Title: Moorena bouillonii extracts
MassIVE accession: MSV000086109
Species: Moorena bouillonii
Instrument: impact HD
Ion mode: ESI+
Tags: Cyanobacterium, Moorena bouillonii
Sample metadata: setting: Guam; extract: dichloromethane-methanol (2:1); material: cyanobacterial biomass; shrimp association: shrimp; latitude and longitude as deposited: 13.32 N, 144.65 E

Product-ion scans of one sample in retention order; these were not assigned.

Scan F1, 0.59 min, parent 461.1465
[459.2308,6], [371.0286,8], [353.0169,18], [349.1215,5], [312.9834,4], [214.0371,4], [201.0224,5], [200.0197,46],
[196.0238,6], [182.0078,30], [171.9852,16], [153.9742,5], [143.0386,6], [140.0818,4], [107.0575,17], [105.0417,9],
[101.0863,8], [100.0830,100]

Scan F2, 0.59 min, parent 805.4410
[805.4393,20], [503.2610,6], [502.2600,33], [501.2561,100], [483.2451,13], [420.2448,8], [386.1901,9], [376.2149,19],
[326.1293,22], [305.1748,12], [277.1789,24], [238.1284,6], [222.0600,8], [194.0623,9], [178.1028,18], [165.0890,7],
[164.0858,66], [88.0450,11]

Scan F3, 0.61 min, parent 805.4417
[805.4414,21], [503.2635,6], [502.2603,32], [501.2565,100], [483.2459,13], [420.2437,8], [386.1894,13], [376.2155,21],
[327.1328,6], [326.1292,24], [305.1758,12], [277.1788,25], [238.1293,7], [222.0603,10], [194.0627,11], [165.0890,8],
[164.0857,80], [88.0450,12]

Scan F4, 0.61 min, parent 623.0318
[623.0317,100], [561.3033,5], [558.0151,27], [541.0071,10], [540.0042,83], [478.9854,4], [477.9856,31], [475.9903,18],
[457.9775,5], [455.9831,15], [415.9669,12], [413.9714,12], [395.9600,4], [393.9643,17], [351.9531,6], [331.9452,10],
[289.9323,4], [269.9257,4]

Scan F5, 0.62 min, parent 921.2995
[921.3039,51], [888.3258,9], [887.3207,23], [886.3212,22], [885.3206,47], [865.3087,7], [864.2991,7], [863.3074,14],
[862.2955,4], [861.2982,9], [827.3273,4], [827.2806,3], [635.3055,9], [541.0840,3], [313.2021,3], [214.0401,3],
[101.0870,6], [100.0832,100]

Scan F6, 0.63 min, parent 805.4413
[805.4409,17], [503.2637,6], [502.2601,32], [501.2565,100], [483.2460,14], [420.2431,7], [386.1892,14], [376.2155,20],
[368.1791,6], [326.1294,24], [305.1756,13], [277.1788,27], [238.1296,8], [222.0600,10], [194.0630,12], [165.0890,9],
[164.0856,84], [88.0448,13]

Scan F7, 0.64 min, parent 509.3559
[509.3558,100], [478.3314,2], [477.3289,5], [459.3185,2], [397.2990,1], [383.2553,7], [382.2520,31], [379.2890,3],
[366.2561,3], [252.1817,2], [203.1253,1], [147.0950,1], [146.0943,7], [145.0811,2], [144.0784,16], [126.0655,4],
[113.0324,11], [100.0831,7]

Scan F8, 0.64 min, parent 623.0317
[623.0316,100], [558.0158,25], [541.0071,10], [540.0048,84], [478.9828,4], [477.9855,33], [475.9904,18], [457.9794,5],
[455.9836,16], [415.9669,11], [413.9706,11], [393.9636,19], [373.9568,4], [353.9472,4], [351.9526,8], [331.9445,9],
[289.9315,5], [269.9235,4]

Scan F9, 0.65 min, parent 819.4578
[819.4570,12], [502.2606,10], [501.2570,34], [483.2436,3], [390.2322,4], [386.1904,3], [326.1298,6], [319.1918,5],
[291.1947,3], [194.0631,3], [179.1057,14], [178.1026,100], [88.0448,3]

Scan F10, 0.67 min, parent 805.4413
[805.4409,18], [503.2618,7], [502.2595,33], [501.2563,100], [483.2443,14], [420.2448,7], [386.1893,13], [376.2159,21],
[326.1294,25], [305.1752,14], [298.1331,8], [277.1787,27], [238.1285,6], [222.0594,9], [194.0629,12], [165.0887,10],
[164.0859,82], [88.0447,12]

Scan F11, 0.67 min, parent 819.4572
[819.4559,12], [502.2594,10], [501.2566,32], [483.2466,4], [390.2319,3], [386.1901,4], [326.1284,5], [319.1921,5],
[291.1949,3], [238.1277,2], [222.0592,2], [194.0629,3], [179.1060,12], [178.1027,100], [88.0447,2]

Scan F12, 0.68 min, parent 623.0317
[623.0316,100], [558.0148,28], [541.0062,10], [540.0045,83], [478.9848,4], [477.9857,30], [475.9903,18], [457.9813,5],
[455.9832,16], [415.9664,11], [413.9706,13], [395.9586,4], [393.9639,18], [373.9575,4], [351.9524,6], [331.9449,9],
[289.9314,6]

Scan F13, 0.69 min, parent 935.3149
[935.3143,42], [902.3387,7], [901.3367,18], [900.3405,17], [899.3376,36], [827.2800,2], [591.0773,2], [555.1002,2],
[327.2179,2], [214.0364,3], [101.0863,7], [100.0831,100], [85.0574,2]

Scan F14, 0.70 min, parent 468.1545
[385.0452,7], [368.0365,3], [367.0340,20], [356.1316,4], [312.9852,5], [215.0398,6], [214.0364,58], [197.0272,6],
[196.0243,56], [178.0121,3], [171.9859,17], [153.9729,4], [143.0387,7], [140.0834,5], [115.0034,3], [107.0574,23],
[101.0866,7], [100.0830,100]

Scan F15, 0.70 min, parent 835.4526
[835.4535,31], [832.2794,4], [775.4007,9], [774.3989,17], [756.3871,4], [643.3010,5], [502.2599,9], [501.2562,26],
[483.2450,12], [335.1862,4], [326.1294,8], [274.1312,7], [222.0963,18], [194.0990,4], [194.0627,4], [179.1060,14],
[178.1026,100], [161.0379,12]

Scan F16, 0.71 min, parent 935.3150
[935.3138,38], [902.3378,6], [901.3360,16], [900.3403,16], [899.3371,34], [827.2805,2], [591.0792,2], [555.1002,2],
[214.0365,3], [101.0866,7], [100.0830,100]

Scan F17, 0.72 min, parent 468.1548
[385.0464,7], [367.0337,21], [356.1320,6], [349.0224,4], [312.9840,4], [215.0396,6], [214.0363,55], [197.0275,5],
[196.0241,54], [171.9855,18], [171.0366,3], [153.9732,5], [153.0688,4], [143.0389,7], [140.0827,4], [107.0574,22],
[101.0864,6], [100.0830,100]

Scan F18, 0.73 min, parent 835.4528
[835.4507,27], [775.4014,10], [774.3995,20], [756.3875,4], [643.3012,5], [502.2608,8], [501.2566,25], [483.2465,9],
[335.1865,5], [326.1299,8], [274.1313,6], [222.0962,18], [222.0603,3], [194.0989,6], [179.1057,13], [178.1027,100],
[161.0383,11], [88.0448,3]

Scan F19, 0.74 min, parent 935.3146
[935.3137,33], [902.3384,6], [901.3361,14], [900.3398,15], [899.3371,29], [591.0791,2], [327.2176,2], [214.0367,3],
[101.0862,6], [100.0830,100], [85.0574,3]

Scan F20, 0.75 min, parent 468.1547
[465.2061,4], [385.0460,8], [368.0352,5], [367.0340,20], [356.1331,6], [312.9837,4], [215.0404,5], [214.0362,62],
[197.0276,6], [196.0242,60], [171.9856,17], [153.9734,6], [143.0384,6], [140.0835,4], [115.0029,5], [107.0573,24],
[101.0857,7], [100.0829,100]

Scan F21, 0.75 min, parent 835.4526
[835.4517,27], [775.4002,9], [774.3987,17], [643.3021,5], [502.2597,6], [501.2554,23], [483.2448,7], [335.1880,4],
[326.1286,8], [308.1169,5], [274.1299,5], [222.0961,20], [222.0596,4], [194.0996,4], [179.1059,13], [178.1027,100],
[161.0377,12], [121.0390,4]

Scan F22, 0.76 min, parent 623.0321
[623.0317,100], [558.0157,28], [541.0071,9], [540.0046,86], [477.9864,32], [475.9911,19], [457.9808,5], [455.9833,16],
[415.9670,10], [413.9715,12], [393.9641,18], [351.9532,6], [331.9448,9], [289.9314,5]

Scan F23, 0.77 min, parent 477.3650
[477.3651,100], [433.3733,2], [363.2915,3], [352.2667,2], [351.2642,16], [350.2609,66], [262.1660,3], [234.1714,2],
[100.0826,3]

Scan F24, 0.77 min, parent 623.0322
[623.0315,100], [558.0146,27], [541.0068,10], [540.0045,85], [477.9857,31], [475.9907,18], [457.9791,5], [455.9832,15],
[415.9677,11], [413.9717,12], [393.9643,18], [373.9574,4], [351.9521,7], [331.9447,9], [289.9314,7], [269.9241,4]

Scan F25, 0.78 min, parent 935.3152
[935.3142,35], [902.3403,5], [901.3374,16], [900.3407,15], [899.3373,32], [827.2817,3], [591.0750,3], [555.1017,3],
[214.0363,3], [101.0872,5], [100.0831,100]

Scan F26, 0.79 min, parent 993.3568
[993.3567,35], [979.3369,5], [978.3442,9], [977.3432,19], [976.3480,13], [975.3477,30], [959.3790,6], [958.3804,8],
[957.3796,15], [942.3683,6], [941.3679,13], [940.3726,14], [939.3695,27], [751.3103,5], [649.1210,5], [214.0375,5],
[194.0094,5], [100.0832,100]

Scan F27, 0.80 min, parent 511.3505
[511.3503,100], [509.3559,5], [397.2788,2], [386.2545,2], [385.2495,12], [384.2464,42], [382.2511,2], [262.1666,1],
[209.0998,1], [208.0249,2], [146.0947,1], [135.0565,2], [106.0444,2], [105.0412,23], [100.0830,2]

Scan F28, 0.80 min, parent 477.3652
[477.3652,100], [433.3737,2], [363.2930,2], [352.2667,2], [351.2638,14], [350.2608,61], [348.1677,1], [262.1696,2],
[244.0975,2], [214.0371,4], [196.0247,3], [171.9862,1], [107.0578,1], [105.0416,2], [100.0834,4]

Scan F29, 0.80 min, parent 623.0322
[623.0317,100], [558.0157,31], [541.0048,11], [540.0043,90], [478.9833,4], [477.9857,32], [475.9915,19], [457.9800,5],
[455.9842,16], [415.9665,12], [413.9712,12], [395.9592,4], [393.9639,19], [353.9489,4], [351.9523,7], [331.9445,10],
[290.9168,4], [289.9323,5]

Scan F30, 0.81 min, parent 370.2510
[370.2535,13], [207.1216,20], [189.1085,22], [179.1235,37], [171.0945,16], [162.1131,10], [161.1106,73], [147.0958,14],
[146.0941,100], [145.0773,9], [137.1085,11], [133.0769,17], [131.0607,11], [123.0537,20], [119.0597,13], [105.0415,19],
[100.0832,96], [95.0565,17]

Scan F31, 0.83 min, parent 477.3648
[477.3650,100], [363.2928,3], [352.2675,2], [351.2642,16], [350.2603,59], [348.1664,2], [262.1666,2], [244.0977,3],
[234.1694,1], [214.0365,3], [196.0241,4], [185.1100,2], [171.9862,2], [168.0811,2], [136.0508,2], [107.0581,1],
[105.0416,4], [100.0830,3]

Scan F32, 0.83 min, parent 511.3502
[511.3499,100], [509.3550,2], [467.3582,1], [397.2737,1], [386.2547,1], [385.2491,11], [384.2461,36], [382.2502,1],
[313.2246,1], [262.1674,1], [250.1654,1], [208.0247,1], [146.0938,1], [135.0562,1], [106.0458,2], [105.0414,18],
[100.0827,1], [86.0653,1]

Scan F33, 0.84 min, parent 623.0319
[623.0311,100], [558.0157,28], [541.0062,9], [540.0042,88], [478.9828,5], [477.9868,32], [475.9907,18], [457.9795,5],
[455.9826,18], [415.9667,13], [413.9703,12], [393.9634,18], [353.9480,4], [351.9504,8], [331.9452,10], [289.9317,7]

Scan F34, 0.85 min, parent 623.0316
[623.0314,100], [558.0154,30], [541.0063,11], [540.0045,86], [478.9854,4], [477.9868,32], [475.9903,17], [457.9787,5],
[455.9835,15], [415.9665,11], [413.9710,13], [393.9641,19], [351.9520,6], [331.9441,9], [291.9281,4], [289.9332,6],
[269.9239,4]

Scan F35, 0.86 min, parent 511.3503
[511.3502,100], [509.3524,3], [509.2823,1], [397.2798,1], [386.2559,2], [385.2500,9], [384.2471,38], [382.2508,1],
[266.1642,1], [262.1667,2], [203.1250,1], [146.0941,1], [106.0446,2], [105.0417,20], [100.0824,1], [86.0666,1]

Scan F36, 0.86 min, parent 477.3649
[477.3644,100], [363.2916,3], [351.2638,19], [350.2607,66], [348.1650,7], [321.2082,4], [262.1669,4], [247.0956,5],
[244.0981,8], [214.0367,7], [196.0247,6], [185.1095,6], [171.9853,3], [168.0811,7], [136.0515,5], [107.0581,3],
[105.0413,10], [100.0826,11]

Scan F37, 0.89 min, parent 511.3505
[511.3503,100], [509.3565,6], [509.2759,2], [425.1980,7], [392.2740,3], [386.2558,2], [385.2514,10], [384.2465,34],
[382.2491,2], [364.2437,2], [360.2434,2], [266.1624,2], [184.1151,2], [166.0643,2], [136.0517,2], [106.0444,2],
[105.0410,20], [100.0828,2]

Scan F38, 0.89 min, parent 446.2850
[446.2833,100], [444.3013,1], [443.3302,1], [428.2675,1], [416.2709,1], [414.2519,1], [412.2065,1], [376.1609,1],
[343.1706,1], [315.1883,1], [314.1808,2], [251.1895,1], [245.0989,1], [244.0968,3], [137.0396,3], [136.0372,23],
[121.0739,1], [105.0416,2]

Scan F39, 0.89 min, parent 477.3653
[477.3657,100], [367.0333,6], [351.2654,12], [350.2607,63], [348.1668,13], [339.2180,8], [321.2125,5], [292.1781,9],
[247.0986,14], [244.0975,23], [214.0362,16], [196.0243,19], [185.1097,12], [171.9857,5], [168.0803,18], [136.0499,9],
[105.0422,22], [100.0828,21]

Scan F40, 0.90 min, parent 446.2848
[446.2834,100], [444.2705,1], [443.3489,1], [416.2693,1], [376.1575,1], [315.1845,1], [314.1783,2], [248.1917,1],
[245.1019,1], [244.0958,4], [218.1175,1], [164.0882,1], [147.0930,1], [137.0390,2], [136.0372,31], [120.0590,1],
[111.0521,1], [105.0417,2]

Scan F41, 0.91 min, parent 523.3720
[523.3724,100], [521.3309,2], [521.2928,2], [520.3510,3], [492.3501,2], [491.3436,11], [490.2757,2], [460.3190,3],
[459.3147,7], [398.2772,2], [397.2733,10], [396.2675,43], [332.2117,2], [252.1793,4], [146.0956,2], [113.0329,10],
[105.0413,4], [100.0828,9]

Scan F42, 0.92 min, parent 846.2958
[846.2941,100], [843.5068,3], [788.2763,11], [787.2755,16], [786.2723,56], [742.2822,3], [714.2135,3], [577.1335,2],
[446.2817,3], [438.1857,2], [437.1848,6], [407.1257,4], [406.1259,17], [403.1259,2], [335.2191,5], [245.0562,2],
[222.1331,5], [100.0831,2]

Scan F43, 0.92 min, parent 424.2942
[422.2985,8], [422.2457,7], [392.2708,16], [361.2486,7], [360.2451,14], [342.1971,10], [245.0628,8], [183.0843,11],
[182.0981,100], [176.0952,8], [175.0921,31], [165.0694,9], [164.0857,33], [147.0565,10], [135.0554,8], [119.0604,12],
[114.1013,15], [105.0401,21]

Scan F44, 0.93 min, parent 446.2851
[446.2836,100], [444.2617,1], [416.2687,2], [314.1769,1], [251.1866,1], [248.1867,1], [244.0942,3], [171.0924,1],
[137.0392,1], [136.0373,32], [131.0600,1], [121.0398,1], [119.0614,1], [117.0438,1], [109.0752,1], [105.0414,6],
[101.0851,1], [100.0828,2]

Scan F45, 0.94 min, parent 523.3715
[523.3716,100], [520.3498,2], [492.3476,5], [491.3470,9], [488.2767,2], [460.3224,3], [459.3166,11], [398.2709,2],
[397.2700,12], [396.2673,33], [379.2863,3], [364.2409,2], [332.2128,2], [252.1840,2], [146.0952,2], [113.0314,10],
[105.0417,2], [100.0832,14]

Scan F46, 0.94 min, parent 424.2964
[422.3002,15], [422.2501,9], [392.2721,16], [360.2434,15], [318.2351,12], [307.1573,9], [183.0999,12], [182.0981,100],
[175.0908,44], [165.0711,11], [164.0852,21], [149.0371,24], [147.0567,26], [135.0552,19], [119.0589,23], [114.1004,25],
[105.0422,21], [95.0557,11]

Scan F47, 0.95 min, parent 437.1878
[437.1880,100], [435.2350,2], [404.2338,3], [372.2211,3], [352.1634,4], [336.2427,3], [310.1627,4], [309.1556,15],
[303.1042,3], [277.1285,5], [164.0849,2], [161.0718,2], [155.0642,2], [146.0948,2], [129.0437,2], [119.0593,2],
[114.1001,2], [105.0433,3]

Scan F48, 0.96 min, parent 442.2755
[442.2737,14], [400.2622,13], [354.2551,17], [336.2468,7], [219.1223,11], [210.1395,8], [209.1361,45], [201.1094,7],
[191.1240,19], [173.1127,11], [163.1270,33], [147.0965,11], [146.0943,100], [136.0383,11], [121.0751,7], [107.0576,15],
[105.0422,9], [100.0829,51]

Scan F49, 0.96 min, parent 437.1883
[437.1895,100], [435.3161,3], [435.2575,3], [404.2377,5], [353.1653,2], [352.1618,5], [310.1591,9], [309.1575,37],
[303.1097,2], [277.1284,14], [173.1130,2], [163.1275,4], [146.0939,8], [143.0618,2], [119.0593,2], [109.0724,2],
[105.0422,4], [100.0832,11]

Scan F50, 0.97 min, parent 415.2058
[387.1985,6], [383.2583,4], [382.2531,4], [267.1343,4], [266.1293,13], [146.0942,14], [135.0556,17], [133.0388,5],
[131.0602,4], [125.0358,4], [121.0390,6], [120.0625,13], [120.0186,5], [119.0588,100], [107.0582,8], [105.0421,17],
[100.0827,25], [91.0232,6]

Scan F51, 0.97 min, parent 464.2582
[464.2578,57], [462.3508,8], [428.2314,11], [427.2389,11], [426.2323,45], [404.2353,7], [390.2562,22], [377.2413,26],
[376.2388,100], [361.2478,7], [360.2440,23], [338.1578,11], [337.1534,53], [277.1281,23], [250.1353,9], [249.1314,50],
[233.1355,11], [105.0413,6]

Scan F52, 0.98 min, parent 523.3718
[523.3723,100], [492.3495,5], [491.3446,13], [460.3156,4], [459.3182,13], [411.2771,3], [397.2696,11], [396.2664,39],
[332.2147,3], [280.1774,5], [184.1141,3], [146.0952,3], [133.0738,3], [113.0330,14], [105.0411,5], [100.0828,27],
[97.0358,5], [86.0649,7]

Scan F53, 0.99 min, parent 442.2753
[442.2734,14], [400.2627,11], [354.2551,15], [354.2121,17], [219.1217,9], [210.1393,8], [209.1360,45], [201.1108,7],
[191.1241,15], [173.1113,14], [163.1267,29], [147.0954,10], [146.0944,100], [136.0382,8], [107.0575,14], [105.0415,8],
[100.0832,70], [95.0561,7]

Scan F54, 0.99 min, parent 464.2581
[464.2560,29], [462.3575,6], [429.2295,10], [428.2307,34], [427.2349,24], [426.2333,100], [404.2341,5], [391.2589,10],
[390.2543,35], [377.2415,11], [376.2368,50], [360.2428,14], [337.1529,28], [277.1299,12], [250.1350,7], [249.1324,36],
[233.1368,6], [105.0414,7]

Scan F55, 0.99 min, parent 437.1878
[437.1884,100], [435.3205,4], [435.2606,6], [435.2349,5], [404.2367,5], [390.1894,8], [368.2240,8], [354.2111,24],
[352.1597,7], [310.1663,4], [309.1577,23], [277.1276,10], [163.1275,4], [146.0929,4], [120.0756,6], [117.0418,4],
[105.0420,8], [100.0827,8]

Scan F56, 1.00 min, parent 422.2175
[422.2194,9], [406.2054,5], [404.2090,6], [392.1862,16], [390.1891,22], [386.2376,5], [370.2296,10], [369.2322,6],
[368.2283,30], [356.2094,26], [355.2148,27], [354.2115,100], [318.2329,12], [195.1059,9], [149.0365,5], [120.0755,23],
[114.1012,9], [105.0416,15]

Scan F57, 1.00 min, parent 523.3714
[523.3724,100], [521.2958,5], [491.3460,10], [459.3157,8], [410.2176,4], [404.2507,4], [398.2680,5], [397.2721,7],
[396.2685,47], [364.2389,4], [280.1769,5], [126.0642,3], [120.0758,5], [113.0334,11], [105.0418,6], [102.0628,5],
[100.0826,30], [97.0352,4]

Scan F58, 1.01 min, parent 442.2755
[442.2759,14], [400.2670,13], [354.2552,17], [354.2117,15], [255.1449,7], [219.1201,13], [210.1390,7], [209.1360,48],
[191.1243,20], [173.1121,17], [163.1266,32], [147.0961,9], [146.0942,100], [121.0749,8], [107.0574,16], [105.0414,8],
[100.0830,64], [93.0395,8]

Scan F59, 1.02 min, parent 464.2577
[464.2581,41], [462.3578,12], [428.2301,29], [427.2359,23], [426.2333,100], [404.2393,7], [391.2552,7], [390.2542,39],
[377.2411,15], [376.2384,56], [361.2482,5], [360.2433,18], [338.1572,5], [337.1533,33], [277.1286,17], [250.1342,8],
[249.1340,28], [105.0413,13]

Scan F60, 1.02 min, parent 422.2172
[392.1842,17], [390.2556,9], [390.1902,30], [370.2235,13], [369.2340,8], [368.2278,29], [357.2134,5], [356.2108,26],
[355.2184,21], [354.2104,100], [318.2332,8], [270.0464,5], [195.1091,10], [175.0915,7], [120.0752,21], [114.1004,21],
[105.0415,14], [88.0455,6]

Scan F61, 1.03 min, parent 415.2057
[387.1974,15], [383.2565,6], [311.1310,8], [267.1303,8], [266.1277,20], [247.0945,6], [186.1695,11], [164.0834,7],
[147.0970,7], [146.0950,16], [145.0803,8], [135.0566,18], [121.0374,9], [120.0640,11], [119.0592,100], [105.0415,24],
[100.0833,19], [95.0201,7]

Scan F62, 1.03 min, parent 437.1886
[437.1875,100], [435.3189,11], [434.3133,15], [434.2420,17], [390.1895,13], [368.2288,15], [354.2132,17], [352.1611,19],
[309.1548,42], [277.1270,20], [163.1257,10], [147.0929,11], [146.0948,17], [145.0785,10], [143.0611,11], [107.0584,15],
[105.0420,32], [100.0826,26]

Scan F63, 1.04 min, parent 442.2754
[442.2751,9], [356.2101,11], [355.2148,8], [354.2542,11], [354.2109,24], [219.1216,8], [209.1367,49], [191.1241,15],
[185.1132,10], [173.1115,11], [163.1270,24], [147.0963,20], [146.0947,100], [109.0739,13], [107.0566,17], [105.0405,17],
[100.0836,74], [95.0557,13]

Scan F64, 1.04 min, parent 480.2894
[480.2886,55], [478.2719,13], [478.2177,4], [477.2671,20], [449.2661,11], [448.2631,40], [446.1661,2], [360.2426,3],
[355.1865,3], [354.1887,14], [353.1856,78], [335.1752,3], [323.1619,3], [322.1607,19], [321.1570,100], [121.0381,5],
[105.0413,6], [100.0828,2]

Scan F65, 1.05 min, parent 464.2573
[464.2566,10], [462.3524,20], [462.2707,7], [429.2334,8], [428.2340,35], [427.2376,36], [426.2306,100], [391.2601,12],
[390.2534,46], [376.2360,20], [360.2454,6], [339.1676,7], [338.1549,6], [337.1521,17], [277.1267,9], [249.1334,14],
[105.0419,10], [100.0821,5]

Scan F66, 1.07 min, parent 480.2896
[480.2896,50], [478.3084,9], [478.2735,7], [477.2677,10], [450.2671,3], [449.2649,13], [448.2617,38], [360.2430,7],
[355.1945,2], [354.1882,18], [353.1855,81], [335.1738,6], [323.1623,2], [322.1602,22], [321.1573,100], [168.0794,2],
[105.0410,4], [100.0825,3]

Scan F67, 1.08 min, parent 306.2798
[306.2796,100], [225.2011,2], [224.1961,11], [207.9719,1], [207.1690,1], [179.9739,1], [142.1101,5], [126.0839,1],
[125.0814,9], [105.0417,1], [100.0829,2], [83.0543,1]

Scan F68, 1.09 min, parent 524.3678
[524.3698,41], [522.3694,13], [522.3002,16], [412.2794,34], [411.2806,68], [396.2664,14], [377.1845,15], [281.1843,26],
[280.1782,100], [184.1142,58], [142.0620,52], [121.0371,14], [114.0638,71], [113.0320,13], [105.0414,34], [100.0833,15],
[97.0348,46], [86.0652,90]

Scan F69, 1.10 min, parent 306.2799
[306.2798,100], [225.1989,2], [224.1958,14], [207.9697,1], [207.1678,1], [179.9738,1], [143.1135,1], [142.1102,6],
[126.0846,1], [125.0816,12], [105.0414,1], [100.0834,2], [83.0538,2]

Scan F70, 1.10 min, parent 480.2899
[480.2904,49], [478.3102,8], [478.2743,5], [478.2074,5], [477.2702,5], [449.2672,12], [448.2632,43], [446.2853,3],
[360.2442,7], [355.1912,4], [354.1898,15], [353.1848,85], [335.1744,7], [322.1605,21], [321.1573,100], [293.1611,4],
[105.0412,10], [100.0845,4]

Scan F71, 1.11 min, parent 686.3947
[653.1384,10], [627.2339,5], [625.2353,8], [533.3395,6], [532.3353,18], [409.2169,7], [406.2355,14], [405.2323,53],
[317.1534,13], [299.1425,8], [279.1293,20], [278.1267,100], [264.1090,7], [260.1147,14], [251.1335,7], [250.1306,48],
[165.0904,7], [164.0856,66]

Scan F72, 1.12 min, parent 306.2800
[306.2797,100], [225.1996,2], [224.1962,14], [207.1687,1], [143.1120,1], [142.1103,7], [126.0844,1], [125.0814,10],
[105.0412,1], [100.0833,2], [83.0536,2]

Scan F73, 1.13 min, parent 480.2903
[480.2892,47], [478.3105,10], [449.2642,10], [448.2614,40], [446.2862,3], [360.2419,7], [355.1200,5], [354.1895,15],
[353.1860,77], [335.1738,5], [323.1601,3], [322.1617,18], [321.1574,100], [317.1560,4], [178.1057,3], [121.0386,4],
[105.0409,9], [100.0840,4]

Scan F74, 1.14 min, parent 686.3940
[533.3416,7], [532.3347,12], [523.3282,12], [406.2345,10], [405.2335,42], [317.1539,39], [299.1428,20], [292.1077,7],
[281.1313,9], [279.1296,20], [278.1257,100], [276.1094,19], [260.1150,11], [251.1339,10], [250.1301,39], [165.0886,8],
[164.0860,59], [150.0680,13]
